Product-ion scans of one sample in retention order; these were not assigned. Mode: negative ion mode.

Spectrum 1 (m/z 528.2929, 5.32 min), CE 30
466.311, 55; 528.294, 100

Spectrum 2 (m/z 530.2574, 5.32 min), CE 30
500.248, 62; 512.241, 25; 530.253, 100

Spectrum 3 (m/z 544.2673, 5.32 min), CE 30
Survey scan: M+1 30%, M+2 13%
514.260, 42; 544.265, 100

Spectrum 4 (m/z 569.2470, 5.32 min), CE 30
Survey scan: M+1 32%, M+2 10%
281.137, 1; 304.129, 1; 569.250, 100

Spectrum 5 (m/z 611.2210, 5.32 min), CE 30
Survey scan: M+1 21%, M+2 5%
244.086, 100; 567.262, 5; 567.300, 37; 569.255, 5

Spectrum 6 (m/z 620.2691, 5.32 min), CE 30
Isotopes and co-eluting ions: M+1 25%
560.240, 8; 590.259, 39; 620.272, 100

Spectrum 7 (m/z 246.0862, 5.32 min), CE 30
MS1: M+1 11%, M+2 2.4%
125.049, 100; 150.050, 27; 167.062, 58

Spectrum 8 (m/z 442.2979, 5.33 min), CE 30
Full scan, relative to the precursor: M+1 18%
145.100, 100; 296.209, 48

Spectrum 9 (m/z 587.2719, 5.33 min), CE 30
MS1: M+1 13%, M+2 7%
557.262, 19; 557.291, 3; 587.280, 100

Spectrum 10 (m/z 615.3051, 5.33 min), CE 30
571.274, 22; 571.295, 19; 615.299, 100

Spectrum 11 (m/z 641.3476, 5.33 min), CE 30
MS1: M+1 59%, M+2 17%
414.277, 3; 537.291, 3; 579.300, 28; 579.318, 34; 597.320, 100; 597.367, 9; 641.348, 31

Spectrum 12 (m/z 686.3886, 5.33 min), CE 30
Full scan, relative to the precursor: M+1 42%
242.139, 2; 642.367, 29; 642.392, 14; 686.393, 100

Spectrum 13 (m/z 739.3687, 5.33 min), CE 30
695.319, 17; 695.356, 12; 739.375, 100

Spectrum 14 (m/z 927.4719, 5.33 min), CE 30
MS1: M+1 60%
883.451, 8; 927.482, 100

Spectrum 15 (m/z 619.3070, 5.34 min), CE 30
156.993, 6; 545.269, 10; 573.440, 5; 575.278, 48; 589.289, 2; 601.273, 7; 601.302, 10; 619.305, 100

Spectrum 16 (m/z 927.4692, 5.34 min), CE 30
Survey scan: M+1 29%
883.427, 3; 883.444, 5; 927.469, 100

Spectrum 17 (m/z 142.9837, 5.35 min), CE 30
58.987, 25; 59.015, 100

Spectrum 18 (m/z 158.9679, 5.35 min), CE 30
59.015, 100; 60.994, 13

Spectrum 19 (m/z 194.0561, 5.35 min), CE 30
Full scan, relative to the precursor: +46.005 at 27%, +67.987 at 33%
95.027, 100

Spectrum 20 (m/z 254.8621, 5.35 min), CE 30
59.014, 100; 100.972, 76; 198.891, 61; 198.910, 10

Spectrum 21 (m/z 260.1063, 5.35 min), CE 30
61.989, 50; 72.996, 40; 161.048, 100

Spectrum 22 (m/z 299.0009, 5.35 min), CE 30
59.015, 100; 98.949, 35; 156.977, 32; 157.029, 38; 198.897, 18; 236.863, 43

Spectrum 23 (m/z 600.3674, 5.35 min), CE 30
404.799, 59; 432.740, 40; 600.376, 100

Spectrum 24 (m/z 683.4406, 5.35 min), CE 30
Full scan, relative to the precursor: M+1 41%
59.017, 1; 595.254, 4; 683.442, 100

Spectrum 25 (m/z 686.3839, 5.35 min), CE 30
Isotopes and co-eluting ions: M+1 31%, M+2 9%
642.368, 100

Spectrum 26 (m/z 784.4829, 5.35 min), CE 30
156.989, 19; 680.319, 100

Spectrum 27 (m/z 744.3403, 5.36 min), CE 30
584.615, 13; 744.346, 100

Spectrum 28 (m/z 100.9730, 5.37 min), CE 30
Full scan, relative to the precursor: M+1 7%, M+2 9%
56.986, 100; 83.931, 24

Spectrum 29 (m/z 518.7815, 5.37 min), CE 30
220.886, 19; 320.825, 55; 322.830, 88; 358.784, 49; 358.798, 27; 376.790, 100; 420.773, 21; 462.726, 17

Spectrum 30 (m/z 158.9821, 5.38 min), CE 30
59.015, 100; 60.995, 11; 61.021, 2

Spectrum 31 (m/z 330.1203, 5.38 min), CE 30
183.124, 100

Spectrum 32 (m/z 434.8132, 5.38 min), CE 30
59.011, 4; 156.989, 6; 198.895, 27; 236.859, 100; 238.847, 13; 238.864, 15; 272.851, 20; 336.790, 4; 336.806, 22

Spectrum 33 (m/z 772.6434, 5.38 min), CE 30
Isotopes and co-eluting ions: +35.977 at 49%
514.698, 100; 612.614, 62; 666.640, 33; 710.627, 50

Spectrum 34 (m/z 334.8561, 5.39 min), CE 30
59.016, 5; 98.949, 24; 176.968, 8; 236.112, 4; 236.858, 100; 272.845, 9

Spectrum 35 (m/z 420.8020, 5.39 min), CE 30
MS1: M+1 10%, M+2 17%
59.014, 5; 182.913, 6; 182.926, 8; 184.912, 10; 220.887, 37; 320.830, 100; 322.830, 18; 376.787, 3

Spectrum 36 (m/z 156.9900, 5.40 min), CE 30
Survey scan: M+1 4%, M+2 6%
59.015, 100

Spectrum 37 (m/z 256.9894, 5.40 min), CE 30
59.014, 100; 60.994, 6; 114.969, 2; 114.980, 6; 158.961, 4

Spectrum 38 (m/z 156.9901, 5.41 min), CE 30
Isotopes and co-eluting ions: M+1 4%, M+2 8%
59.015, 100

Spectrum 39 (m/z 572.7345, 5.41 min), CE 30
236.859, 31; 374.774, 100; 376.778, 22; 430.759, 18; 448.722, 12; 474.721, 47

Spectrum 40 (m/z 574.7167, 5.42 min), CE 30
156.993, 3; 236.861, 16; 238.868, 6; 280.891, 40; 280.905, 15; 314.835, 10; 334.894, 13; 336.797, 3; 338.806, 3; 374.772, 71; 376.760, 37; 376.790, 21; 378.772, 4; 378.792, 3; 378.823, 11; 378.872, 34; 420.778, 8; 430.734, 11; 432.751, 11; 474.717, 53; 476.715, 28; 512.687, 100

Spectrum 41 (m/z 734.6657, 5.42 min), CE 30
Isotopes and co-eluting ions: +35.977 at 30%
156.995, 4; 374.777, 6; 432.731, 22; 476.722, 17; 512.679, 100; 528.717, 4; 530.694, 48; 548.649, 7; 572.704, 9; 574.715, 9; 610.654, 30; 610.681, 13; 628.678, 39; 634.637, 29

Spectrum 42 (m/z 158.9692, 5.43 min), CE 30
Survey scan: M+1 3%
59.015, 100; 60.995, 9

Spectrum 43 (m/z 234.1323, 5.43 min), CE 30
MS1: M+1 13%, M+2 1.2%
59.014, 100

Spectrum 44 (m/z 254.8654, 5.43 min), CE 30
59.014, 100

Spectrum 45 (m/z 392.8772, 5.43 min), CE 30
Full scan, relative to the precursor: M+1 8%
59.014, 100; 94.987, 2; 156.979, 6; 156.992, 3; 236.859, 10; 238.861, 44; 286.879, 19

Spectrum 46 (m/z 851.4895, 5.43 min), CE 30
851.469, 33; 851.494, 23; 851.514, 100; 851.553, 15

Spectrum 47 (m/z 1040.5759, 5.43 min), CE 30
1040.555, 30; 1040.596, 100; 1040.636, 17

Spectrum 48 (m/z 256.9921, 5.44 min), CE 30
59.015, 100; 60.994, 10; 114.978, 5; 156.986, 2; 158.957, 3

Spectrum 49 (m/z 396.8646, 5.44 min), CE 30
59.014, 6; 201.023, 20; 236.860, 100; 254.845, 5; 254.867, 6

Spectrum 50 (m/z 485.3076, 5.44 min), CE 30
145.103, 100; 360.808, 53

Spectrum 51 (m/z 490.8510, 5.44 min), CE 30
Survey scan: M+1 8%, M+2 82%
59.015, 89; 72.973, 25; 156.979, 18; 156.991, 50; 238.855, 45; 294.898, 100; 336.806, 53

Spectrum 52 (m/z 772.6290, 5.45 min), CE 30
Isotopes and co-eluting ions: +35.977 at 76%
156.985, 12; 512.682, 56; 512.715, 7; 514.693, 35; 514.812, 14; 568.648, 100; 568.668, 78; 586.620, 15; 604.626, 23; 610.665, 31; 612.616, 23; 612.635, 31; 612.656, 54; 612.671, 8; 630.625, 39; 648.584, 24; 648.615, 79; 666.616, 52; 666.636, 8; 710.647, 33

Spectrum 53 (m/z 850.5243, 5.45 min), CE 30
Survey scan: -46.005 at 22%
586.770, 25; 628.767, 21; 650.585, 21; 652.591, 45; 684.739, 27; 708.570, 17; 750.539, 40; 752.689, 11; 788.488, 12; 788.516, 100

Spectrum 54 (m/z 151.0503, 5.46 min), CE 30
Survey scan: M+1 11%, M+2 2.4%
76.966, 100

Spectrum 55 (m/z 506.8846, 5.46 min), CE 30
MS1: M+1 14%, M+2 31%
156.989, 100

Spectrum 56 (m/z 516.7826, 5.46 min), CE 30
182.915, 29; 276.854, 18; 320.830, 100; 460.755, 34; 487.194, 12

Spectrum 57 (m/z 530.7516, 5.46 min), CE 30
116.956, 12; 236.862, 100; 334.832, 63; 376.766, 42; 406.781, 44

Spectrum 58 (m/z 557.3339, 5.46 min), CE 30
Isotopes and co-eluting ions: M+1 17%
156.988, 4; 236.859, 29; 496.281, 35; 513.319, 100; 539.269, 29

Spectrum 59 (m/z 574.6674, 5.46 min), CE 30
280.897, 54; 374.760, 13; 374.771, 13; 374.781, 46; 376.775, 26; 378.780, 69; 378.797, 13; 378.870, 13; 432.733, 21; 474.718, 100; 476.727, 11; 476.742, 22; 512.665, 31; 512.689, 31

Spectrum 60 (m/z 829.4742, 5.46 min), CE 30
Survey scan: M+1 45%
829.257, 27; 829.454, 100; 829.484, 91; 829.508, 18

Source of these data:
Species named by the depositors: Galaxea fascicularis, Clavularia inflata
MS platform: ABI Sciex 6600 TripleTOF
Treatment: heat stress (33 °C)
Material: whole coral holobiont
Time: 72 h
Method: HILIC, negative mode
Sample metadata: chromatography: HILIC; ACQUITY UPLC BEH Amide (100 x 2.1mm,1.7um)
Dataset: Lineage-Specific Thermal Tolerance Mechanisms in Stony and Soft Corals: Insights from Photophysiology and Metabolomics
